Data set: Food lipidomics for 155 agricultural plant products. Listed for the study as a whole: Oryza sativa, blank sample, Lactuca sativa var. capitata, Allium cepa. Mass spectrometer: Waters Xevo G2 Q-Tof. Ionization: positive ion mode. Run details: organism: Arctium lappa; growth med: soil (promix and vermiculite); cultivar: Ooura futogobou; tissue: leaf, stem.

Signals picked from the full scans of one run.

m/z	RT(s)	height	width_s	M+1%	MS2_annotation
529.3891	140	5.9e3	3	34
800.5101	140	3.1e3	9	45
646.4632	141	1.6e3	8	-
547.3999	141	1.5e3	5	-
256.2630	142	1.2e4	3	16
743.4434	143	1.5e3	4	-
559.3976	143	1.5e3	4	31
619.4327	144	2.3e3	6	26
721.4516	144	2.0e3	4	24
660.4199	144	1.6e3	5	21
772.5147	145	2.2e3	5	53
784.4791	145	2.1e3	5	-
1149.3259	148	5.7e3	4	188
638.4298	148	1.8e3	6	-
331.2853	150	7.4e3	5	19
313.2722	150	5.8e3	4	-
748.4749	150	1.9e3	6	-
601.4218	153	1.2e5	9	38	C40H57O4+
600.4150	153	5.9e4	13	-
583.4129	153	3.4e4	9	46
565.4028	153	1.1e4	9	54
181.1230	153	3.0e3	9	11
599.4060	154	4.4e3	6	-
636.4222	154	1.7e3	6	-
617.4165	154	1.6e3	10	-
357.3011	156	3.7e3	5	16
828.5330	156	3.5e3	4	-
786.4894	157	9.5e3	4	61
824.5488	157	4.8e3	9	43
282.2219	159	1.7e4	4	20
601.4225	162	3.1e5	6	42	C40H57O4+
1071.8941	162	2.7e3	6	-
221.1545	162	2.1e3	3	12
986.6032	163	4.6e3	6	-
491.3540	163	2.3e3	6	-
1072.2248	163	1.6e3	6	134
970.6087	164	3.0e3	6	33
423.3457	164	2.6e3	3	-
822.5410	164	1.8e3	6	-
284.2948	167	1.8e4	4	18
762.4895	167	1.3e4	4	-
800.5037	167	2.7e3	4	-
478.3519	168	3.7e3	4	-
763.4712	168	2.3e3	7	-
626.4048	168	2.0e3	5	31
822.5531	169	2.5e3	5	-
1071.5663	170	1.6e3	6	147
420.7878	170	1.6e3	3	-
491.3503	172	1.8e3	5	-
1066.8961	175	5.0e3	6	-
1066.2307	175	3.2e3	5	-
1067.5651	175	2.0e3	6	-
970.6081	175	1.6e3	9	38
599.4054	176	4.2e3	9	-
1067.2268	176	3.7e3	5	-
824.5479	177	2.3e4	6	50
773.5160	177	1.6e4	5	38
808.5519	177	1.6e4	4	-
611.4642	177	1.4e4	5	37
806.5374	177	9.2e3	6	36
813.5099	177	4.7e3	6	36
609.4489	177	2.0e3	6	-
810.5581	177	1.8e3	6	25
829.4994	177	1.6e3	7	-
775.5364	177	1.6e3	6	-
789.5136	179	4.3e3	6	60
627.4601	179	2.8e3	6	32
811.4887	179	1.7e3	5	-
790.5402	179	1.6e3	9	-
437.3251	182	8.0e3	3	25
454.3497	182	4.4e3	3	29
628.4199	182	4.0e3	4	-
179.0734	182	1.9e3	5	-
585.4263	184	3.5e4	7	42
584.4174	184	1.6e4	9	-
851.5925	184	2.6e3	5	-
434.8026	184	1.6e3	9	55
822.5526	185	1.5e3	13	-
391.2833	186	4.2e4	6	29
149.0244	186	1.3e4	6	6
167.0353	186	6.4e3	7	-
279.1597	186	5.5e3	7	-
568.4186	186	3.4e3	10	26
209.0802	188	2.6e3	7	11
181.1226	188	1.7e3	13	-
798.5633	189	2.2e3	11	-
826.5605	189	1.9e3	10	50
813.5168	189	1.8e3	4	-
790.5219	189	1.8e3	8	81
815.5277	189	1.5e3	9	54
395.3641	190	4.7e3	4	-
592.4561	190	3.6e3	4	-
371.3130	190	2.7e3	6	-
796.5441	190	2.6e3	8	26
613.4804	190	2.0e3	10	-
775.5355	190	2.0e3	7	-
808.5495	191	1.3e4	12	53
806.5248	191	3.0e3	11	49
856.5201	192	1.8e5	4	51
784.5459	194	1.9e4	4	49
826.5940	194	2.7e3	6	31
842.5551	194	2.5e3	7	27
604.4193	194	2.5e3	5	49
339.2690	194	2.2e3	5	35
800.5582	194	2.0e3	11	-
779.5224	194	1.6e3	4	67
926.5874	195	2.1e3	3	-
814.5586	195	2.0e3	14	38
383.3656	196	3.1e3	4	38
580.4508	196	1.7e3	4	56
592.4562	197	3.5e3	2	34
395.3672	197	3.2e3	5	33
790.5529	197	2.2e3	5	-
615.4965	197	1.6e3	4	44
828.5870	197	1.5e3	6	-
828.5729	198	1.5e3	2	-
738.5055	198	9.5e3	4	42
832.5212	198	4.2e3	5	53
338.3411	200	5.9e4	5	26
675.6732	200	6.7e3	3	47
840.5437	200	2.8e3	7	50
810.5647	200	2.4e3	12	-
321.3125	200	2.0e3	7	-
772.5476	200	1.7e3	14	48
1116.6647	201	4.2e3	4	64
577.4447	201	4.0e3	4	31
818.5505	201	3.3e3	6	-
411.7871	201	2.1e3	7	-
798.5569	201	2.0e3	7	56
425.7988	201	1.9e3	8	-
822.5646	201	1.5e3	7	39
808.5474	202	7.0e3	7	64
941.5963	202	5.2e3	4	-
850.5928	202	3.8e3	10	53
404.7761	202	2.4e3	7	55
334.2637	202	2.1e3	9	-
820.5214	202	1.7e3	9	-
858.5355	203	1.0e5	4	48
397.3817	203	4.7e4	6	-
594.4702	203	3.2e4	6	44	C35H64NO6+
939.5489	203	2.5e3	10	-
334.2686	203	1.5e3	6	-
465.3575	205	1.1e4	8	-
551.4215	207	3.8e5	8	43
568.4245	207	5.5e4	8	-
569.4292	207	5.1e4	8	34
953.5597	207	2.5e4	10	-
399.3454	207	1.3e4	8	22
740.5181	207	9.9e3	14	-
533.4136	207	7.0e3	6	-
345.2569	207	4.9e3	8	-
419.3143	207	2.5e3	8	-
549.4068	207	2.3e3	8	-
834.5330	209	1.1e5	6	51
724.4851	209	1.4e4	6	-
613.4215	209	1.3e4	6	41
567.4170	209	1.3e4	12	-
741.5211	209	9.3e3	12	-
784.5431	209	5.5e3	13	-
627.4665	209	3.3e3	12	-
337.2713	209	2.8e3	16	-
776.5212	209	2.4e3	18	-
954.6077	211	1.1e6	12	55
613.4783	211	4.7e4	6	42
775.5309	211	1.4e4	6	-
995.6385	211	4.3e3	6	-
757.5199	211	2.8e3	8	-
760.5085	213	1.2e5	12	-
860.5483	213	2.0e4	8	-
850.5387	213	7.7e3	10	28
833.5170	213	4.4e3	8	-
876.5523	216	6.2e3	6	-
810.5416	216	2.2e3	6	-
778.5322	218	2.9e5	8	51	C44H76NO8P [M+H]+
762.5219	218	1.2e5	13	44	PG 34:3, C40H73O10P [M+NH4]+
573.4840	218	7.9e4	13	39
745.4963	218	6.0e4	13	49	C40H73O10P [M+H]+
1489.9895	218	1.0e4	8	-
1523.0207	218	1.0e4	8	-
790.5422	218	3.2e3	11	58
726.5012	220	5.2e4	7	45	C40H73NO8P+
568.4237	220	2.4e4	13	-
597.4838	220	1.1e4	11	43
766.5372	220	1.0e4	9	-
1487.0067	220	4.8e3	9	-
788.5439	220	2.6e3	13	-
852.5529	222	8.8e4	7	-
835.5284	222	7.4e4	7	-
551.4208	222	7.4e4	9	46
836.5409	222	6.5e4	11	-
754.5338	222	1.0e4	11	46
392.7758	222	2.1e3	9	-
1526.0388	224	1.8e3	17	-
792.5580	226	2.4e6	9	49
613.4798	226	2.9e5	11	43	C39H64O5 [M+H]+
1567.0829	226	2.3e5	9	95
775.5315	226	2.9e4	13	-
335.2565	226	2.7e4	11	25
337.2708	226	6.6e3	6	-
596.4735	226	6.5e3	13	-
